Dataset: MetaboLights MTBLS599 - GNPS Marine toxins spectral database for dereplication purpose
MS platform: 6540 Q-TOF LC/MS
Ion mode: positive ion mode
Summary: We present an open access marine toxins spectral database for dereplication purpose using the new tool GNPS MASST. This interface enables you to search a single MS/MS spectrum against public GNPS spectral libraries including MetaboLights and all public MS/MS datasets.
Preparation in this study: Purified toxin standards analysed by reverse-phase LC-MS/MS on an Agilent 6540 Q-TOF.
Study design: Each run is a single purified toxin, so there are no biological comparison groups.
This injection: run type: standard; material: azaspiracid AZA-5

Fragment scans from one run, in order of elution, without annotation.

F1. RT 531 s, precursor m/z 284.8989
{"mz_array": [62.929, 64.927, 89.059, 72.937, 84.959, 77.038, 87.044, 71.929, 133.086, 67.054, 60.080, 91.053, 79.054, 128.871, 73.028, 70.065, 80.054, 81.070],
 "intensity_array": [100, 40, 38, 29, 15, 13, 13, 11, 10, 9, 8, 8, 8, 7, 7, 7, 6, 5]}

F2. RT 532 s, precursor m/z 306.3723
{"mz_array": [62.929, 64.927, 72.937, 89.060, 84.959, 133.085, 77.038, 128.871, 87.043, 73.027, 71.929, 91.054, 214.916, 81.069, 67.054, 70.065, 80.052, 156.889],
 "intensity_array": [100, 47, 43, 41, 20, 13, 12, 11, 10, 9, 9, 8, 7, 7, 7, 7, 6, 6]}

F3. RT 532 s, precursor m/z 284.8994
{"mz_array": [62.929, 64.927, 89.059, 72.937, 84.959, 71.929, 87.043, 77.038, 91.054, 73.028, 133.085, 128.871, 156.888, 80.054, 60.080, 69.070, 214.916, 70.065],
 "intensity_array": [100, 44, 38, 38, 22, 13, 13, 11, 11, 10, 9, 9, 8, 7, 7, 6, 6, 6]}

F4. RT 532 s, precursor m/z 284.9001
{"mz_array": [62.929, 89.059, 64.927, 72.937, 84.959, 71.929, 133.085, 77.038, 87.043, 73.028, 214.916, 80.053, 67.054, 112.898, 128.872, 81.069, 79.054, 156.888],
 "intensity_array": [100, 39, 34, 29, 18, 13, 13, 11, 10, 10, 9, 8, 7, 7, 6, 6, 6, 6]}

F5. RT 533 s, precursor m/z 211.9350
{"mz_array": [62.929, 64.927, 89.059, 72.937, 84.959, 133.085, 87.044, 73.028, 71.929, 60.081, 156.888, 77.038, 81.069, 67.053, 80.052, 91.054, 79.053, 95.085],
 "intensity_array": [100, 42, 37, 32, 21, 19, 16, 12, 11, 8, 8, 7, 6, 6, 6, 5, 5, 5]}

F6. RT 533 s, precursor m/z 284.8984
{"mz_array": [62.929, 64.927, 89.059, 72.937, 84.959, 133.085, 87.043, 71.929, 77.038, 73.028, 128.872, 91.054, 156.887, 60.080, 79.054, 214.916, 81.071, 159.065],
 "intensity_array": [100, 39, 36, 31, 21, 15, 14, 13, 11, 10, 8, 7, 7, 7, 6, 6, 6, 5]}

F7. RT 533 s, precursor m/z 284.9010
{"mz_array": [62.929, 64.927, 89.059, 72.937, 84.959, 133.085, 77.038, 87.043, 71.929, 70.065, 73.028, 60.081, 79.054, 214.916, 156.889, 128.871, 73.064, 112.898],
 "intensity_array": [100, 46, 42, 35, 23, 14, 13, 11, 10, 10, 9, 9, 8, 8, 7, 7, 7, 7]}

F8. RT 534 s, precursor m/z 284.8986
{"mz_array": [62.929, 89.060, 64.927, 72.936, 73.028, 84.959, 87.043, 71.929, 77.038, 133.085, 91.054, 214.917, 67.054, 112.898, 80.054, 156.888, 128.872, 60.081],
 "intensity_array": [100, 35, 33, 31, 13, 12, 12, 11, 11, 10, 10, 9, 5, 5, 5, 5, 5, 4]}

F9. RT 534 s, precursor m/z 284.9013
{"mz_array": [62.928, 64.927, 72.937, 89.059, 84.959, 77.038, 71.929, 133.085, 87.044, 73.027, 214.916, 67.054, 128.871, 91.054, 79.054, 81.070, 156.888, 80.053],
 "intensity_array": [100, 43, 29, 29, 16, 14, 9, 9, 9, 9, 8, 7, 6, 6, 6, 6, 5, 5]}

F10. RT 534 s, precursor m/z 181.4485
{"mz_array": [62.929, 64.927, 89.059, 72.937, 84.959, 87.044, 73.028, 77.038, 133.086, 71.928, 156.889, 80.054, 60.080, 67.053, 79.053, 112.897, 128.870, 105.069],
 "intensity_array": [100, 38, 33, 29, 17, 12, 11, 10, 9, 8, 7, 7, 6, 6, 6, 5, 5, 5]}

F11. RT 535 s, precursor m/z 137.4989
{"mz_array": [62.929, 64.927, 89.059, 72.936, 84.959, 87.044, 71.930, 77.038, 133.086, 81.069, 73.028, 71.086, 79.053, 67.054, 128.872, 83.085, 70.065, 94.065],
 "intensity_array": [100, 39, 33, 27, 17, 11, 11, 10, 9, 9, 8, 8, 6, 6, 6, 5, 5, 5]}

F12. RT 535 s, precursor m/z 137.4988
{"mz_array": [62.929, 64.927, 89.059, 72.937, 84.959, 87.043, 71.928, 133.084, 77.038, 70.065, 73.028, 91.053, 80.053, 100.931, 67.054, 71.085, 79.053, 60.080],
 "intensity_array": [100, 37, 35, 28, 14, 13, 12, 10, 10, 9, 8, 6, 5, 5, 5, 5, 5, 4]}

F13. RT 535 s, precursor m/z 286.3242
{"mz_array": [62.929, 64.927, 72.937, 89.059, 84.960, 73.027, 71.929, 87.044, 91.054, 133.085, 67.054, 77.038, 214.916, 112.898, 128.871, 71.048, 156.888, 79.054],
 "intensity_array": [100, 40, 28, 26, 17, 11, 10, 9, 9, 9, 8, 8, 7, 6, 5, 5, 5, 5]}

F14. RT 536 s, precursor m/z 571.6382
{"mz_array": [62.929, 64.927, 89.059, 72.936, 84.959, 87.043, 133.085, 71.928, 73.028, 91.055, 214.917, 77.038, 65.038, 79.054, 128.870, 80.051, 67.054, 156.890],
 "intensity_array": [100, 42, 28, 19, 15, 14, 10, 9, 8, 8, 7, 7, 5, 5, 5, 5, 5, 5]}

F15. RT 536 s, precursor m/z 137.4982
{"mz_array": [62.929, 64.927, 72.936, 89.059, 84.959, 71.929, 73.027, 133.085, 77.038, 87.043, 67.054, 60.080, 79.055, 70.064, 128.870, 100.931, 91.052, 80.052],
 "intensity_array": [100, 47, 24, 19, 18, 11, 11, 9, 8, 8, 7, 6, 5, 5, 5, 5, 5, 5]}

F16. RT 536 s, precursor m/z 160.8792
{"mz_array": [62.929, 64.927, 72.936, 89.059, 84.960, 71.929, 87.043, 77.038, 73.027, 128.872, 79.054, 91.054, 133.086, 67.053, 156.888, 100.931, 70.065, 112.900],
 "intensity_array": [100, 43, 27, 24, 13, 11, 11, 10, 9, 9, 8, 7, 6, 6, 5, 5, 4, 4]}

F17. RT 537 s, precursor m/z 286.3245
{"mz_array": [62.928, 64.927, 72.936, 89.059, 84.960, 77.038, 87.044, 71.929, 79.053, 133.085, 67.054, 70.065, 73.028, 80.053, 93.070, 214.916, 91.053, 124.079],
 "intensity_array": [100, 46, 21, 21, 15, 12, 11, 8, 7, 7, 6, 6, 5, 5, 5, 5, 5, 4]}

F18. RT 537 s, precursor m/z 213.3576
{"mz_array": [62.929, 64.926, 89.059, 72.937, 84.959, 70.064, 77.038, 71.929, 73.028, 128.871, 133.085, 91.054, 67.054, 87.044, 156.890, 172.860, 102.068, 71.049],
 "intensity_array": [100, 39, 27, 24, 14, 10, 9, 8, 7, 7, 7, 7, 7, 7, 6, 5, 4, 4]}

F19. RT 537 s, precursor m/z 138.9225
{"mz_array": [62.929, 64.927, 89.059, 77.038, 72.937, 84.959, 87.044, 91.053, 73.028, 71.928, 70.066, 80.053, 79.053, 65.038, 133.086, 81.070, 93.069, 128.872],
 "intensity_array": [100, 44, 23, 16, 14, 10, 9, 9, 8, 8, 8, 6, 5, 5, 5, 5, 5, 5]}

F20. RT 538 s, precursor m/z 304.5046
{"mz_array": [62.929, 64.927, 89.059, 72.937, 84.959, 77.038, 71.928, 87.043, 79.053, 73.028, 156.889, 81.070, 214.916, 67.053, 80.051, 70.064, 102.066, 133.087],
 "intensity_array": [100, 46, 26, 25, 11, 10, 10, 9, 8, 7, 6, 6, 6, 6, 6, 5, 5, 5]}

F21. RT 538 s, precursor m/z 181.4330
{"mz_array": [62.923, 64.921, 89.051, 72.930, 71.922, 84.952, 73.022, 77.032, 133.073, 128.860, 80.045, 112.887, 87.036, 79.046, 91.045, 81.062, 172.846, 156.874],
 "intensity_array": [100, 44, 19, 18, 12, 12, 8, 8, 7, 7, 7, 6, 6, 6, 5, 5, 5, 5]}

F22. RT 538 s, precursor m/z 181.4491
{"mz_array": [62.929, 64.927, 72.937, 84.959, 89.060, 77.038, 67.053, 71.929, 133.087, 87.043, 91.053, 79.054, 156.888, 65.039, 73.028, 128.869, 90.975, 93.068],
 "intensity_array": [100, 40, 20, 17, 16, 9, 7, 6, 6, 6, 6, 5, 5, 5, 5, 4, 4, 4]}

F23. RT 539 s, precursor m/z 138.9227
{"mz_array": [62.929, 64.926, 72.937, 89.059, 87.043, 71.929, 77.038, 84.959, 133.084, 79.054, 91.054, 70.065, 65.038, 82.065, 128.871, 80.051, 67.053, 107.048],
 "intensity_array": [100, 40, 22, 18, 10, 9, 9, 8, 8, 8, 7, 6, 5, 4, 3, 3, 3, 3]}

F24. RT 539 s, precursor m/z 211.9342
{"mz_array": [62.929, 64.927, 72.937, 89.060, 77.038, 87.043, 84.960, 79.053, 67.053, 71.929, 81.068, 91.054, 70.064, 128.871, 159.064, 112.898, 94.065, 83.085],
 "intensity_array": [100, 53, 21, 18, 17, 10, 9, 7, 7, 6, 6, 6, 5, 5, 5, 5, 5, 5]}

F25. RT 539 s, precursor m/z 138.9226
{"mz_array": [62.929, 64.926, 89.059, 72.937, 84.960, 77.037, 71.929, 67.054, 128.870, 87.043, 79.054, 73.028, 65.038, 70.065, 133.086, 91.053, 73.064, 71.049],
 "intensity_array": [100, 42, 24, 18, 15, 11, 10, 9, 8, 8, 8, 7, 6, 6, 5, 5, 5, 3]}

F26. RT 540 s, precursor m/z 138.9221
{"mz_array": [62.929, 64.927, 72.937, 89.059, 77.038, 84.959, 87.044, 70.065, 71.929, 133.086, 91.054, 73.028, 128.872, 67.054, 65.038, 93.069, 81.068, 90.975],
 "intensity_array": [100, 38, 15, 11, 10, 10, 8, 8, 6, 6, 5, 5, 4, 4, 4, 3, 3, 3]}

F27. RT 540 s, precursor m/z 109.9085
{"mz_array": [62.929, 64.927, 72.936, 89.059, 77.038, 84.959, 71.929, 91.054, 73.028, 65.038, 80.053, 67.054, 79.052, 94.063, 71.048, 69.068, 87.043, 70.063],
 "intensity_array": [100, 35, 20, 17, 10, 8, 8, 7, 5, 5, 4, 4, 4, 4, 4, 4, 3, 3]}

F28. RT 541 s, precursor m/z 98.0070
{"mz_array": [62.929, 64.927, 72.936, 89.059, 77.038, 84.959, 70.064, 73.028, 91.052, 87.043, 79.052, 71.930, 67.054, 81.069],
 "intensity_array": [100, 41, 15, 15, 10, 9, 7, 7, 6, 5, 5, 5, 4, 4]}

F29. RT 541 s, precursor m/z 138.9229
{"mz_array": [62.929, 64.927, 72.936, 89.059, 84.959, 77.038, 87.043, 71.929, 91.054, 79.053, 73.029, 70.066, 65.038, 71.049, 67.054, 80.051, 133.085, 90.976],
 "intensity_array": [100, 45, 19, 12, 12, 10, 9, 8, 6, 6, 5, 5, 5, 4, 4, 4, 4, 4]}

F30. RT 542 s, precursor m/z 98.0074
{"mz_array": [62.929, 64.927, 72.937, 89.059, 77.037, 84.960, 91.054, 79.053, 67.054, 65.038, 90.976, 80.050, 71.929, 87.043, 81.069, 73.028, 93.068],
 "intensity_array": [100, 43, 16, 14, 14, 11, 9, 6, 5, 5, 5, 5, 5, 5, 4, 4, 4]}

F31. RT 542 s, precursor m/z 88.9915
{"mz_array": [62.929, 64.927, 72.937, 77.038, 84.959, 87.044, 71.930, 79.053, 65.038, 69.070, 70.065, 73.028],
 "intensity_array": [100, 46, 13, 11, 11, 7, 6, 5, 4, 4, 4, 4]}

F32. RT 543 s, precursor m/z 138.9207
{"mz_array": [62.929, 64.927, 89.060, 77.038, 72.937, 67.053, 90.976, 71.929, 84.959, 79.054, 81.070, 65.038, 80.051, 91.054, 97.065, 87.044, 128.872],
 "intensity_array": [100, 49, 19, 14, 14, 8, 7, 7, 6, 6, 5, 5, 5, 5, 4, 4, 4]}

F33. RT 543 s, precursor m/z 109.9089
{"mz_array": [62.929, 64.927, 72.937, 89.058, 77.038, 73.028, 84.959, 81.070, 90.976, 71.929, 79.054, 65.038, 91.053, 70.065, 67.054],
 "intensity_array": [100, 37, 13, 10, 9, 8, 6, 6, 5, 5, 4, 4, 4, 4, 4]}

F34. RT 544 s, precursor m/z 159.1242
{"mz_array": [62.928, 64.927, 72.937, 77.038, 89.060, 84.959, 71.928, 91.054, 90.975, 81.070, 79.054, 67.054, 73.028, 87.043, 112.899, 65.037, 107.048, 133.084],
 "intensity_array": [100, 46, 12, 11, 9, 7, 6, 5, 5, 5, 5, 4, 4, 4, 4, 4, 4, 3]}

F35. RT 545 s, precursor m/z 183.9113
{"mz_array": [62.928, 64.927, 72.937, 77.038, 90.975, 89.058, 70.065, 65.037, 67.054, 71.928, 91.052, 84.960, 81.069, 71.048, 87.043, 83.084, 79.054],
 "intensity_array": [100, 41, 15, 14, 11, 8, 7, 6, 5, 5, 5, 4, 4, 4, 4, 4, 4]}

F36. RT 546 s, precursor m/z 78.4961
{"mz_array": [62.928, 64.927, 72.937, 71.929, 65.038, 67.053, 70.064, 69.069, 73.028, 67.933],
 "intensity_array": [100, 39, 11, 7, 6, 6, 5, 4, 4, 4]}

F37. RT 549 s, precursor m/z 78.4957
{"mz_array": [62.928, 64.927, 72.937, 65.038, 71.929, 67.054],
 "intensity_array": [100, 37, 19, 8, 7, 4]}

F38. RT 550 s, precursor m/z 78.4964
{"mz_array": [62.929, 64.927, 72.937, 71.928, 65.038],
 "intensity_array": [100, 42, 9, 6, 5]}

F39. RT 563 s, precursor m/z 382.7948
{"mz_array": [62.929, 64.927, 77.038, 72.936, 71.928, 90.975, 79.054, 89.059, 107.048, 67.052, 80.050, 91.053],
 "intensity_array": [100, 57, 14, 11, 7, 7, 7, 7, 6, 5, 5, 5]}

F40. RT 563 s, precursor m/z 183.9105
{"mz_array": [62.929, 64.927, 77.038, 72.937, 79.053, 90.975, 71.930, 80.049, 91.054, 65.039],
 "intensity_array": [100, 47, 12, 9, 8, 7, 7, 6, 5, 5]}

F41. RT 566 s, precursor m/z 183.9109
{"mz_array": [62.929, 64.927, 77.038, 79.054, 90.977, 72.936, 71.928, 65.038, 67.053, 91.054, 67.933],
 "intensity_array": [100, 37, 16, 8, 7, 6, 6, 5, 5, 5, 5]}

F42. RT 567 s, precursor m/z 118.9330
{"mz_array": [62.929, 64.926, 77.038, 72.936, 91.053, 90.976, 71.929, 79.055, 84.959],
 "intensity_array": [100, 41, 14, 11, 8, 8, 6, 5, 5]}

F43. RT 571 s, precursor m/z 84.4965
{"mz_array": [62.928, 64.927, 77.038, 79.054, 71.928, 72.937, 65.039, 67.935],
 "intensity_array": [100, 43, 17, 6, 6, 6, 4, 4]}

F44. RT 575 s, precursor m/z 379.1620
{"mz_array": [62.929, 64.927, 77.038, 91.054, 90.975, 72.936, 71.928, 79.052, 65.039, 190.912, 84.959, 268.855, 89.059],
 "intensity_array": [100, 36, 16, 8, 6, 5, 5, 5, 5, 4, 4, 4, 4]}

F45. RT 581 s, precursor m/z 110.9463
{"mz_array": [62.929, 64.927, 77.038, 72.936, 90.976, 91.054, 81.069, 106.951, 97.065, 79.055, 95.085, 67.053, 107.049, 105.068],
 "intensity_array": [100, 36, 16, 7, 7, 6, 6, 6, 5, 5, 5, 5, 4, 4]}

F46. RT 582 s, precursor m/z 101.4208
{"mz_array": [62.929, 64.927, 77.038, 90.975, 72.937, 79.053, 65.039, 80.949, 91.053, 71.929, 67.052, 89.059],
 "intensity_array": [100, 42, 15, 9, 9, 7, 6, 5, 5, 4, 4, 4]}

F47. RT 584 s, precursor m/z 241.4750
{"mz_array": [62.929, 64.927, 77.038, 91.054, 90.976, 79.052, 72.936, 107.049, 65.038, 67.053],
 "intensity_array": [100, 44, 23, 16, 11, 7, 7, 6, 5, 5]}

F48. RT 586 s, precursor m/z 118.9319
{"mz_array": [62.929, 64.927, 77.038, 90.976, 72.936, 91.054, 79.054, 107.048, 67.053, 89.059, 71.929],
 "intensity_array": [100, 38, 18, 12, 11, 8, 6, 6, 6, 5, 4]}

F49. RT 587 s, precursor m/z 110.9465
{"mz_array": [62.929, 64.927, 77.037, 91.053, 72.936, 90.975, 84.959, 71.930, 65.038, 93.069, 89.060],
 "intensity_array": [100, 43, 16, 8, 8, 8, 7, 7, 6, 5, 5]}

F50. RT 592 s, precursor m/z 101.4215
{"mz_array": [62.929, 64.927, 77.038, 91.053, 90.978, 84.959, 65.038, 71.929, 79.054, 72.937],
 "intensity_array": [100, 34, 16, 7, 7, 6, 6, 6, 5, 5]}

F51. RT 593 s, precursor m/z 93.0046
{"mz_array": [62.929, 64.927, 77.037, 90.976, 91.054, 79.053, 65.038, 72.937, 84.079, 89.058],
 "intensity_array": [100, 56, 17, 14, 9, 8, 7, 7, 5, 5]}

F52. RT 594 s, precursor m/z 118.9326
{"mz_array": [62.929, 64.927, 77.038, 90.977, 72.937, 67.054, 65.038, 79.053, 81.069, 71.929, 91.052, 107.050, 84.959],
 "intensity_array": [100, 38, 13, 12, 9, 7, 7, 6, 6, 5, 5, 4, 4]}

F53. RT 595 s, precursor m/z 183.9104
{"mz_array": [62.929, 64.927, 77.038, 79.054, 90.976, 65.040, 81.069, 67.052, 91.054, 72.936],
 "intensity_array": [100, 46, 16, 10, 9, 7, 7, 6, 5, 4]}

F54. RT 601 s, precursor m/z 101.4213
{"mz_array": [62.929, 64.927, 77.038, 67.055, 90.975, 79.053, 89.060, 91.052, 72.936],
 "intensity_array": [100, 45, 13, 8, 8, 7, 6, 5, 5]}
